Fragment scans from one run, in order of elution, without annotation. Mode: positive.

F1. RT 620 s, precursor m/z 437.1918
(85.077 : 0.02)
(90.978 : 0.01)
(99.052 : 0.01)
(124.088 : 0.02)
(142.085 : 0.02)
(145.955 : 0.01)
(285.323 : 0.02)
(303.125 : 0.03)
(304.128 : 0.02)
(356.392 : 0.02)
(437.193 : 1.00)

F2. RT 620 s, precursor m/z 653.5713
(153.005 : 0.05)
(155.019 : 0.11)
(167.019 : 0.12)
(169.035 : 0.26)
(171.014 : 0.48)
(172.016 : 0.04)
(185.030 : 0.92)
(186.033 : 0.11)
(653.571 : 1.00)

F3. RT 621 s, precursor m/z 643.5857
(85.077 : 0.04)
(153.005 : 0.06)
(155.010 : 0.06)
(155.021 : 0.26)
(171.014 : 1.00)
(172.016 : 0.20)
(327.232 : 0.05)
(337.924 : 0.04)
(356.909 : 0.04)
(373.241 : 0.05)
(391.312 : 0.22)
(466.910 : 0.04)

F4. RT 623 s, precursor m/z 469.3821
(85.077 : 0.05)
(87.093 : 0.03)
(287.179 : 0.12)
(469.382 : 1.00)

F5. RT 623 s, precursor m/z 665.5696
(153.003 : 0.10)
(155.019 : 0.22)
(171.014 : 1.00)
(172.014 : 0.05)
(391.306 : 0.19)
(407.300 : 0.03)
(643.587 : 0.15)
(644.591 : 0.04)
(665.569 : 0.19)

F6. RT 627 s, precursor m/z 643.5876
(84.999 : 0.04)
(153.005 : 0.06)
(155.021 : 0.22)
(171.014 : 1.00)
(172.016 : 0.16)
(213.857 : 0.04)
(327.234 : 0.08)
(342.118 : 0.04)
(391.313 : 0.27)
(392.310 : 0.05)

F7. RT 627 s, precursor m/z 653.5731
(153.005 : 0.04)
(155.019 : 0.09)
(167.021 : 0.10)
(169.035 : 0.19)
(171.014 : 0.43)
(172.017 : 0.04)
(185.030 : 0.73)
(186.033 : 0.09)
(187.028 : 0.02)
(653.571 : 1.00)

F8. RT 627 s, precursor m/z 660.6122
(153.005 : 0.11)
(155.019 : 0.21)
(171.014 : 1.00)
(172.017 : 0.10)
(173.012 : 0.03)
(391.305 : 0.19)
(392.306 : 0.08)
(643.587 : 0.31)
(644.591 : 0.21)
(645.604 : 0.05)

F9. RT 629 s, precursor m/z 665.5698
(153.003 : 0.10)
(155.019 : 0.21)
(171.014 : 1.00)
(172.013 : 0.05)
(391.305 : 0.18)
(407.301 : 0.04)
(643.587 : 0.15)
(644.589 : 0.05)
(665.569 : 0.20)

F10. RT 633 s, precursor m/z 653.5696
(153.005 : 0.04)
(155.021 : 0.07)
(167.019 : 0.09)
(169.037 : 0.20)
(171.016 : 0.33)
(172.015 : 0.02)
(185.030 : 0.72)
(186.030 : 0.08)
(653.571 : 1.00)

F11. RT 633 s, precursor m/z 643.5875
(90.978 : 0.06)
(153.005 : 0.06)
(155.021 : 0.24)
(171.014 : 1.00)
(172.015 : 0.07)
(328.048 : 0.04)
(391.312 : 0.21)
(548.349 : 0.04)
(576.361 : 0.05)
(643.597 : 0.21)

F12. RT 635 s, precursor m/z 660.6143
(153.005 : 0.12)
(155.019 : 0.22)
(171.014 : 1.00)
(172.016 : 0.11)
(391.305 : 0.24)
(392.314 : 0.06)
(643.585 : 0.38)
(644.591 : 0.23)
(645.603 : 0.05)

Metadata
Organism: Homo sapiens
Acquired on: Q Exactive
Preparation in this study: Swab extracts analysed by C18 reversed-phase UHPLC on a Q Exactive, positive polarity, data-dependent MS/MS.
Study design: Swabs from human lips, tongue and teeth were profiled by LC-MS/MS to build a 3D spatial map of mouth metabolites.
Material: mouth swab
Method: C18 RP-UHPLC, Q Exactive, positive mode
Study: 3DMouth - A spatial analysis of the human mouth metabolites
